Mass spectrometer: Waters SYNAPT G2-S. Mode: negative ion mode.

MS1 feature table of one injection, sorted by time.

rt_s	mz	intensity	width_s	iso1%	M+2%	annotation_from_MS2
42	166.0179	3.3e4	17	-	-
42	101.0239	3.6e3	20	-	-
42	308.0992	2.5e3	20	-	-
46	271.0041	1.4e4	12	-	-
46	171.0063	1.2e4	12	-	-
46	323.0289	6.6e3	12	-	-
46	376.0431	3.9e3	12	-	-
46	325.0328	3.6e3	12	-	-
46	597.0981	2.4e3	12	-	-
46	414.0703	1.9e3	17	-	-
46	347.0405	1.3e3	20	-	-
46	145.0618	1.1e3	29	-	-
51	439.0857	2.5e3	17	-	-
51	549.1678	1.6e3	32	-	-
54	593.1952	5.6e3	12	-	-
59	151.0264	2.2e5	15	5	1
59	128.0353	4.6e4	15	5	-
59	243.0629	2.7e4	12	-	-
59	339.0940	2.1e4	15	12	-
59	611.1470	1.3e4	12	-	-
59	108.0202	1.2e4	15	-	-
59	177.0405	1.2e4	12	-	-
59	501.1475	1.1e4	24	-	-
59	290.0885	8.1e3	15	-	-
59	240.0495	7.3e3	15	-	-
59	201.0381	6.2e3	15	9	-
59	180.0670	4.9e3	17	-	-
59	231.9679	3.8e3	20	-	-
59	470.1527	3.3e3	12	-	-
59	405.0735	3.1e3	20	-	-
59	632.2055	3.1e3	15	-	-
59	351.0572	2.8e3	20	-	-
59	210.0437	2.0e3	20	-	-
59	110.0245	1.5e3	24	-	-
59	250.0390	1.4e3	24	-	-
59	427.0570	1.4e3	20	-	-
59	275.0323	1.3e3	20	-	-
59	320.0551	1.1e3	40	-	-
59	486.0911	9.0e2	24	-	-
63	289.0545	8.0e3	17	10	-
63	117.0194	1.9e3	17	-	-
66	267.0740	6.3e5	15	9	1
66	135.0312	2.5e4	20	8	4
66	335.0615	1.8e4	20	12	-
66	379.0879	1.8e4	15	18	-
66	625.1258	5.7e3	12	-	-
66	325.0328	5.3e3	15	-	-
66	387.0253	5.2e3	15	-	-
66	467.1043	4.9e3	15	23	-
66	282.0851	4.8e3	12	-	-
66	418.0987	4.4e3	15	-	-
66	410.0175	2.6e3	20	-	-
66	414.0714	2.0e3	15	-	-
66	441.0900	2.0e3	15	-	-
66	403.0495	1.5e3	20	23	-
66	411.9960	1.4e3	20	-	-
66	406.9916	1.1e3	16	-	-
66	397.0318	1.0e3	25	-	-
71	429.1273	1.4e4	16	16	-	C16H21N4O10-
71	420.1506	4.4e3	16	-	-
71	393.1035	2.7e3	16	-	-
71	497.1145	2.3e3	20	-	-
71	242.1014	2.1e3	16	-	-
71	591.1802	1.8e3	16	25	-
71	582.2045	1.3e3	16	-	-
71	215.0538	1.1e3	16	-	-
74	130.0874	1.9e4	16	6	-
74	198.0750	8.0e3	16	13	-
74	283.1646	6.3e3	16	-	-
74	260.0452	2.1e3	25	-	-
74	298.0709	1.8e3	20	-	-
74	103.0398	1.5e3	25	-	-
74	188.0467	8.5e2	23	-	-
79	283.0688	2.5e4	16	15	-
79	351.0565	4.1e3	16	-	-
79	292.1402	1.1e3	20	-	-
83	360.1281	2.5e3	20	-	-
83	224.0235	1.2e3	16	-	-
83	202.1085	1.0e3	20	-	-
83	237.0917	9.4e2	28	-	-
87	142.0509	2.1e3	15	-	-
87	454.1935	8.6e2	15	-	-
102	368.0347	1.2e3	20	-	-
102	300.0468	1.0e3	20	-	-
102	362.0174	9.8e2	16	-	-
107	164.0718	7.2e4	16	10	-
107	351.1331	2.3e4	16	-	-
107	232.0595	2.1e4	20	11	-
107	147.0451	1.3e4	20	11	-
107	232.0291	5.7e3	20	-	-
107	294.0299	4.2e3	16	5	-
107	135.0311	2.3e3	16	-	-
107	103.0549	2.1e3	12	-	-
107	134.0467	1.8e3	16	-	-
107	222.0311	1.2e3	12	-	-
107	513.1860	1.0e3	16	-	-
111	218.1035	1.2e4	13	-	-
111	144.0665	4.4e3	16	-	-
111	286.0913	2.5e3	16	-	-
111	212.0540	1.6e3	16	-	-
